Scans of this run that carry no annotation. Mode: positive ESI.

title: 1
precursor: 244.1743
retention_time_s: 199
mz_array: [228.136,227.126,212.110,211.099,207.053,186.095,184.066,175.065,172.079,169.078,162.058,159.071,158.986,158.059]
intensity_array: [40.9,28.2,26.8,40.9,31.0,43.7,36.6,47.9,60.6,42.3,38.0,100.0,18.3,35.2]

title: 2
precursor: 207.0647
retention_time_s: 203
mz_array: [197.069,192.038,181.069,180.059,179.061,171.049,153.044,152.051,130.040,129.053,126.045,125.043,118.942,102.038]
intensity_array: [5.2,8.7,7.7,12.9,100.0,11.2,28.1,7.7,9.0,5.7,7.5,9.0,7.2,8.2]

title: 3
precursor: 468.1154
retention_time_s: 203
mz_array: [403.144,273.052,262.050,255.044,254.189,254.047,253.046,248.053,247.051,244.175,241.200,225.064,216.092,211.155,207.053,199.146,189.151,149.095]
intensity_array: [3.1,6.0,4.6,5.2,3.3,3.1,10.3,4.2,100.0,6.5,2.8,5.4,3.8,3.2,12.1,3.5,2.6,5.0]

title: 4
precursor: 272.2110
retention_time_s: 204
mz_array: [270.191,269.034,229.004,213.049,198.088,195.052,190.082,187.097,185.082,184.077,180.076,175.065,173.075,172.084,160.072,159.065]
intensity_array: [99.4,16.5,12.5,17.8,37.5,17.1,15.8,17.1,88.2,100.0,19.7,16.5,28.3,20.4,16.5,79.0]

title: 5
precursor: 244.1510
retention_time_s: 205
mz_array: [227.127,216.102,212.106,198.095,197.082,185.080,183.066,175.062,174.057,173.083,172.073,162.061,161.086,160.076,159.067,158.062,154.070,89.043]
intensity_array: [26.8,35.1,30.9,28.9,33.0,35.1,33.0,58.8,36.1,37.1,48.5,38.1,24.7,83.5,100.0,40.2,24.7,30.9]

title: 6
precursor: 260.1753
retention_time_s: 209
mz_array: [212.108,200.107,198.093,189.080,188.071,186.084,176.065,175.064,174.055,173.081,172.081,162.058,159.069,158.068,148.073,147.070,146.064,130.071]
intensity_array: [7.5,4.5,7.2,5.5,19.4,8.9,12.0,100.0,5.6,5.8,10.5,16.1,50.8,4.5,4.6,36.9,6.9,5.5]

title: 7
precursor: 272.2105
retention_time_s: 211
mz_array: [270.185,259.861,198.091,186.078,185.082,184.077,175.067,174.071,173.080,172.073,170.064,168.088,160.075,159.067,158.061,146.059,141.050,130.069]
intensity_array: [66.5,16.1,22.6,12.6,100.0,94.3,32.2,14.3,16.1,58.7,37.8,28.3,29.1,75.6,25.6,14.3,13.5,12.2]

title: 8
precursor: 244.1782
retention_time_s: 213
mz_array: [242.150,200.114,199.078,186.079,185.093,184.077,175.100,172.077,160.076,159.068,146.061,145.052,130.062,84.081,67.055]
intensity_array: [22.7,5.1,6.2,6.6,8.7,23.4,6.2,36.9,18.0,100.0,4.0,4.5,6.4,4.7,8.3]

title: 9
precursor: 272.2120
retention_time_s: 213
mz_array: [270.184,250.766,236.148,226.138,213.122,198.099,186.089,185.083,184.076,173.083,172.072,170.058,160.071,159.068,146.062,135.103,134.024,130.062]
intensity_array: [100.0,12.7,11.2,9.1,9.1,12.4,23.3,25.2,60.3,12.4,33.0,11.5,7.9,81.8,8.2,9.4,10.9,9.7]

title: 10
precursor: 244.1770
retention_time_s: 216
mz_array: [242.144,188.100,188.039,186.058,185.088,184.074,175.061,173.088,172.076,162.053,160.074,159.069,154.077,147.065,146.060,130.076,119.087,94.062]
intensity_array: [7.5,8.0,9.3,22.5,11.4,34.4,31.8,9.0,36.7,10.6,7.8,100.0,14.5,11.9,19.1,6.2,7.5,8.3]

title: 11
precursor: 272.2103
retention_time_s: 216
mz_array: [270.183,225.113,199.105,187.097,186.093,185.082,184.076,183.064,177.077,175.065,173.081,172.073,162.052,160.068,159.067,147.070,112.978,101.023]
intensity_array: [97.8,7.8,12.4,11.1,18.1,34.0,100.0,8.1,9.5,22.4,32.1,34.0,8.6,9.5,47.3,8.1,8.9,10.0]

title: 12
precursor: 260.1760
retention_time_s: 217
mz_array: [258.157,199.095,198.093,189.078,188.072,186.085,184.075,176.068,175.063,173.079,172.075,162.055,160.074,159.068,158.060,147.069,146.062,133.055]
intensity_array: [9.2,5.4,6.8,7.3,13.5,13.7,16.3,9.4,100.0,7.6,15.3,9.8,7.1,51.6,5.3,24.4,12.9,5.4]

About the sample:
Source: Pseudomonas aeruginosa
MS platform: microTOF LC
Sample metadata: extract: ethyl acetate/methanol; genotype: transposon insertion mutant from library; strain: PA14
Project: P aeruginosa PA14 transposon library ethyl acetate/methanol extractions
